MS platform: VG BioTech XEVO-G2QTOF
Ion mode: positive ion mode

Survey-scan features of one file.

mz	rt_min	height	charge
213.184	8.83	1.4e2	-
158.961	8.83	2.6e2	-
140.994	8.83	2.3e2	-
158.120	8.83	1.6e2	-
190.957	8.84	1.6e2	-
151.036	8.85	1.3e2	-
142.122	8.87	3.6e2	-
130.006	8.87	2.3e2	-
130.049	8.87	2.1e2	-
91.504	8.88	2.5e2	-
281.251	8.88	1.8e2	-
158.002	8.89	2.9e2	-
147.930	8.89	1.7e2	-
176.093	8.89	1.2e2	-
139.988	8.90	4.3e2	-
297.242	8.90	3.0e2	-
163.043	8.90	1.7e2	-
223.984	8.90	1.5e2	-
110.022	8.90	1.7e2	-
186.974	8.90	1.8e2	-
156.991	8.90	1.7e2	-
141.001	8.90	1.3e2	-
279.229	8.91	2.3e2	-
149.930	8.91	1.8e2	-
182.958	8.91	1.4e2	-
156.989	8.92	2.1e2	-
128.108	8.92	2.1e2	-
223.989	8.92	1.8e2	-
160.097	8.93	1.5e2	-
186.979	8.93	3.1e2	-
281.243	8.93	1.9e2	-
225.166	8.93	1.6e2	-
130.006	8.94	1.3e2	-
113.016	8.95	3.0e2	-
112.515	8.95	2.1e2	-
85.078	8.95	1.6e2	-
279.233	8.96	2.8e2	-
143.956	8.96	1.4e2	-
90.508	8.97	3.3e2	-
158.002	8.97	2.4e2	-
130.050	8.97	1.7e2	-
128.105	8.97	1.6e2	-
223.983	8.97	1.6e2	-
156.997	8.97	1.3e2	-
284.909	8.97	1.4e2	-
223.996	8.98	1.6e2	-
163.032	8.98	1.3e2	-
223.987	8.99	2.0e2	-
227.197	8.99	1.3e2	-
148.062	8.99	1.4e2	-
297.242	8.99	1.7e2	-
335.195	8.99	1.4e2	-
110.020	9.00	2.5e2	-
158.117	9.00	1.8e2	-
90.508	9.01	3.8e2	-
158.005	9.01	2.6e2	-
158.961	9.01	2.2e2	-
163.040	9.01	2.3e2	-
297.238	9.01	2.2e2	-
147.930	9.01	1.8e2	-
284.914	9.01	1.5e2	-
99.511	9.01	1.3e2	-
142.122	9.04	3.4e2	-
140.994	9.04	2.7e2	-
112.519	9.05	2.3e2	-
281.244	9.05	2.5e2	1
186.975	9.05	1.4e2	-
113.017	9.06	2.2e2	-
141.982	9.06	2.2e2	-
151.036	9.06	1.7e2	-
111.523	9.06	3.8e2	-
186.982	9.06	3.4e2	-
130.049	9.06	1.8e2	-
148.062	9.07	2.1e2	-
255.234	9.08	1.4e2	-
297.241	9.08	2.7e2	-
190.958	9.08	1.4e2	-
186.989	9.08	1.3e2	-
131.532	9.09	1.8e2	-
225.165	9.09	1.3e2	-
153.128	9.09	1.3e2	-
141.984	9.10	1.5e2	-
199.169	9.10	2.6e2	-
110.019	9.10	1.6e2	-
188.955	9.11	2.2e2	-
186.977	9.11	2.0e2	-
147.931	9.11	1.5e2	-
158.000	9.11	1.9e2	-
131.531	9.11	1.2e2	-
190.955	9.13	1.5e2	-
99.512	9.14	1.3e2	-
130.005	9.14	1.2e2	-
297.239	9.14	1.9e2	-
148.058	9.15	1.5e2	-
176.090	9.16	1.6e2	-
158.963	9.16	1.8e2	-
158.986	9.16	1.3e2	-
521.361	9.17	1.4e2	-
163.038	9.17	2.4e2	-
279.235	9.17	2.1e2	-
112.514	9.17	1.4e2	-
353.266	9.18	3.0e2	-
140.995	9.18	1.9e2	-
91.500	9.18	1.5e2	-
130.006	9.18	1.4e2	-
158.961	9.19	2.5e2	-
241.214	9.19	1.6e2	-
153.129	9.19	1.6e2	-
110.018	9.21	2.4e2	-
227.200	9.21	1.7e2	-
255.229	9.21	2.1e2	-
131.534	9.21	1.9e2	-
156.992	9.22	2.3e2	-
147.929	9.22	1.6e2	-
94.044	9.22	1.5e2	-
158.008	9.22	1.4e2	-
353.260	9.23	1.5e2	-
251.199	9.23	1.3e2	-
297.240	9.23	1.6e2	-
91.503	9.24	3.2e2	-
110.021	9.24	1.7e2	-
156.987	9.24	1.6e2	-
279.233	9.25	2.3e2	-
335.198	9.25	1.7e2	-
148.060	9.25	1.3e2	-
184.981	9.25	3.6e2	-
281.251	9.25	1.8e2	-
128.107	9.25	1.8e2	-
186.979	9.26	2.4e2	-
281.246	9.26	1.7e2	-
132.528	9.26	1.6e2	-
142.119	9.26	3.3e2	-
149.932	9.27	1.3e2	-
158.957	9.27	2.1e2	-
160.096	9.27	1.3e2	-
110.017	9.28	2.4e2	-
85.074	9.28	1.6e2	-
240.164	9.29	1.2e2	-
147.928	9.29	1.6e2	-
255.227	9.29	1.6e2	-
226.179	9.29	1.2e2	-
130.049	9.30	2.4e2	-
284.911	9.30	1.2e2	-
111.524	9.31	2.1e2	-
186.981	9.32	2.8e2	-
311.256	9.32	1.4e2	-
521.344	9.33	4.1e2	-
326.380	9.33	3.3e2	-
281.246	9.33	2.8e2	-
148.059	9.33	1.4e2	-
190.958	9.34	1.9e2	-
169.086	9.34	1.4e2	-
326.375	9.35	3.0e2	-
195.993	9.35	1.4e2	-
188.959	9.35	2.3e2	-
140.988	9.35	1.5e2	-
225.169	9.35	1.4e2	-
521.332	9.36	2.4e2	-
85.076	9.36	1.3e2	-
163.041	9.39	2.6e2	-
91.503	9.39	2.4e2	-
128.106	9.39	1.7e2	-
112.518	9.39	2.7e2	-
158.115	9.39	1.6e2	-
142.989	9.39	1.4e2	-
142.122	9.40	3.9e2	-
186.979	9.40	3.7e2	-
255.232	9.40	1.7e2	-
165.981	9.40	1.4e2	-
158.001	9.40	2.1e2	-
153.126	9.40	1.6e2	-
190.954	9.40	1.5e2	-
110.019	9.41	2.1e2	-
223.989	9.41	1.4e2	-
176.091	9.41	1.4e2	-
141.980	9.42	2.5e2	-
147.931	9.42	2.1e2	-
326.382	9.42	1.7e2	-
99.511	9.42	1.6e2	-
128.109	9.42	1.3e2	-
106.086	9.42	1.4e2	-
158.960	9.42	2.3e2	-
169.977	9.42	1.8e2	-
297.236	9.42	1.6e2	-
141.984	9.42	1.6e2	-
94.044	9.42	1.4e2	-
225.197	9.43	1.4e2	-
163.038	9.43	3.1e2	-
113.018	9.43	2.1e2	-
241.217	9.43	1.4e2	-
147.076	9.44	1.4e2	-
169.087	9.44	1.3e2	-
279.230	9.44	2.0e2	-
311.252	9.44	1.7e2	-
176.088	9.44	1.6e2	-
284.910	9.44	1.4e2	-
111.522	9.45	3.9e2	-
223.989	9.46	2.1e2	-
158.116	9.46	1.3e2	-
160.095	9.46	1.5e2	-
182.963	9.46	2.0e2	-
142.121	9.47	3.8e2	-
130.052	9.48	1.8e2	-
143.958	9.48	1.7e2	-
151.031	9.48	1.5e2	-
142.127	9.48	2.0e2	-
130.049	9.48	1.5e2	-
182.960	9.48	1.3e2	-
186.986	9.48	1.3e2	-
113.016	9.49	3.1e2	-
140.995	9.49	2.1e2	-
186.978	9.49	2.4e2	-
112.516	9.50	2.5e2	-
158.113	9.50	1.3e2	-
279.229	9.50	2.6e2	-
190.956	9.50	1.5e2	-
141.984	9.50	1.3e2	-
158.003	9.51	1.5e2	-
178.989	9.51	1.4e2	-
131.533	9.52	2.1e2	-
165.982	9.52	1.4e2	-
110.017	9.52	1.4e2	-
147.931	9.52	1.6e2	-
156.986	9.52	1.4e2	-
91.504	9.53	4.1e2	-
112.519	9.53	3.5e2	-
141.981	9.53	2.8e2	-
158.960	9.53	2.2e2	-
101.069	9.55	1.4e2	-
115.962	9.55	1.3e2	-
223.986	9.56	2.5e2	-
90.501	9.56	1.5e2	-
171.145	9.56	1.4e2	-
148.058	9.57	1.4e2	-
195.994	9.57	1.3e2	-
279.237	9.58	1.8e2	-
111.523	9.58	3.6e2	-
176.090	9.58	1.5e2	-
99.512	9.58	1.2e2	-
186.981	9.59	3.5e2	-
182.960	9.60	2.3e2	-
149.931	9.60	1.9e2	-
449.112	9.60	1.4e2	-
381.082	9.60	1.3e2	-
130.049	9.60	2.5e2	-
114.016	9.60	1.8e2	-
91.506	9.60	1.4e2	-
85.074	9.61	1.7e2	-
355.417	9.61	1.9e2	-
158.117	9.61	1.9e2	-
158.003	9.61	1.6e2	-
94.044	9.61	1.3e2	-
255.232	9.62	2.7e2	-
147.078	9.63	1.6e2	-
284.910	9.63	1.5e2	-
156.987	9.63	1.2e2	-
223.987	9.64	1.9e2	-
106.085	9.64	1.4e2	-
160.984	9.64	1.3e2	-
163.039	9.64	2.6e2	-
355.420	9.64	1.9e2	-
190.959	9.64	1.8e2	-
128.106	9.64	1.6e2	-
163.034	9.65	1.9e2	-
281.246	9.65	2.0e2	-
381.082	9.65	1.3e2	-
223.991	9.66	1.9e2	-
156.992	9.66	1.3e2	-
142.992	9.66	1.3e2	-
113.013	9.66	1.2e2	-
354.406	9.67	3.5e2	-
140.995	9.67	2.6e2	-
130.052	9.67	2.3e2	-
91.503	9.67	2.7e2	-
141.984	9.67	2.3e2	-
158.004	9.67	1.8e2	-
131.532	9.67	1.6e2	-
169.086	9.68	1.4e2	-
130.048	9.69	2.9e2	-
113.102	9.69	1.4e2	-
226.180	9.69	1.6e2	-
281.247	9.69	1.4e2	-
94.044	9.69	1.4e2	-
190.960	9.70	1.7e2	-
279.233	9.70	2.4e2	-
354.414	9.70	2.3e2	-
112.518	9.73	4.1e2	-
131.534	9.73	2.8e2	-
91.505	9.73	2.5e2	-
149.933	9.73	1.4e2	-
115.962	9.73	1.3e2	-
188.956	9.74	1.8e2	-
160.099	9.74	1.6e2	-
225.165	9.74	1.5e2	-
101.070	9.74	1.3e2	-
255.230	9.75	3.0e2	-
112.516	9.75	1.6e2	-
142.125	9.75	2.5e2	-
354.405	9.75	2.1e2	-
113.016	9.76	4.0e2	-
163.039	9.76	2.8e2	-
149.928	9.76	1.8e2	-
156.994	9.76	1.7e2	-
85.075	9.76	1.4e2	-
147.930	9.77	1.8e2	-
128.109	9.77	1.7e2	-
182.961	9.77	1.3e2	-
283.266	9.77	1.4e2	-
131.536	9.78	2.0e2	-
158.115	9.78	1.4e2	-
158.004	9.78	1.3e2	-
158.962	9.79	2.0e2	-
148.058	9.79	1.4e2	-
454.295	9.80	3.2e2	-
186.981	9.80	3.5e2	-
240.163	9.80	1.3e2	-
279.228	9.80	1.9e2	-
111.526	9.81	1.9e2	-
188.960	9.81	1.7e2	-
91.504	9.81	3.3e2	-
149.933	9.81	1.5e2	-
163.038	9.81	3.4e2	-
130.051	9.81	2.2e2	-
139.991	9.82	2.8e2	-
110.020	9.82	2.0e2	-
158.119	9.82	2.0e2	-
223.983	9.82	1.8e2	-
283.265	9.82	1.8e2	-
90.504	9.83	3.9e2	-
335.207	9.83	1.6e2	-
131.532	9.83	1.6e2	-
140.992	9.83	2.6e2	-
255.231	9.83	2.8e2	-
91.500	9.84	1.4e2	-
354.410	9.84	1.9e2	-
223.988	9.85	2.6e2	-
140.997	9.85	2.6e2	-
225.168	9.85	1.8e2	-
160.093	9.85	1.5e2	-
497.337	9.85	3.0e2	-
113.019	9.85	1.8e2	-
497.345	9.86	1.5e2	-
158.002	9.86	1.3e2	-
147.931	9.87	2.4e2	-
99.512	9.87	1.6e2	-
225.195	9.87	1.3e2	-
147.078	9.87	1.3e2	-
281.249	9.87	2.1e2	-
496.355	9.90	4.2e2	-
188.957	9.90	2.0e2	-
143.957	9.90	1.7e2	-
113.095	9.90	1.7e2	-
142.989	9.90	1.6e2	-
94.047	9.90	1.4e2	-
227.197	9.90	1.3e2	-
148.058	9.90	1.7e2	-
163.036	9.91	2.0e2	-
91.503	9.91	2.0e2	-
110.017	9.91	1.5e2	-
186.982	9.91	4.3e2	-
85.076	9.91	1.3e2	-
90.511	9.92	1.8e2	-
190.955	9.92	1.6e2	-
158.001	9.92	1.3e2	-
225.163	9.92	1.7e2	-
109.521	9.92	1.3e2	-
279.233	9.93	2.4e2	-
284.913	9.93	1.3e2	-
91.505	9.93	1.6e2	-
171.146	9.93	1.5e2	-
281.243	9.94	2.8e2	-
223.983	9.94	1.7e2	-
141.977	9.94	1.3e2	-
158.116	9.94	1.7e2	-
156.990	9.94	2.2e2	-
143.956	9.95	1.6e2	-
225.167	9.95	1.5e2	-
381.072	9.95	1.3e2	-
160.099	9.95	2.4e2	-
128.107	9.95	2.3e2	-
94.045	9.96	1.9e2	-
182.960	9.96	1.7e2	-
132.530	9.96	1.6e2	-
140.996	9.96	1.8e2	-
190.958	9.96	1.7e2	-
188.953	9.96	1.4e2	-
131.533	9.97	2.0e2	-
381.080	9.97	1.3e2	-
297.243	9.97	1.7e2	-
225.199	9.97	1.4e2	-
188.956	9.98	1.8e2	-
163.037	10.00	3.2e2	-
283.265	10.01	2.4e2	-
279.232	10.01	2.2e2	-
284.908	10.01	1.5e2	-
176.091	10.02	1.5e2	-
158.117	10.02	1.8e2	-
190.961	10.02	1.8e2	-
148.061	10.02	1.6e2	-
178.993	10.02	1.3e2	-
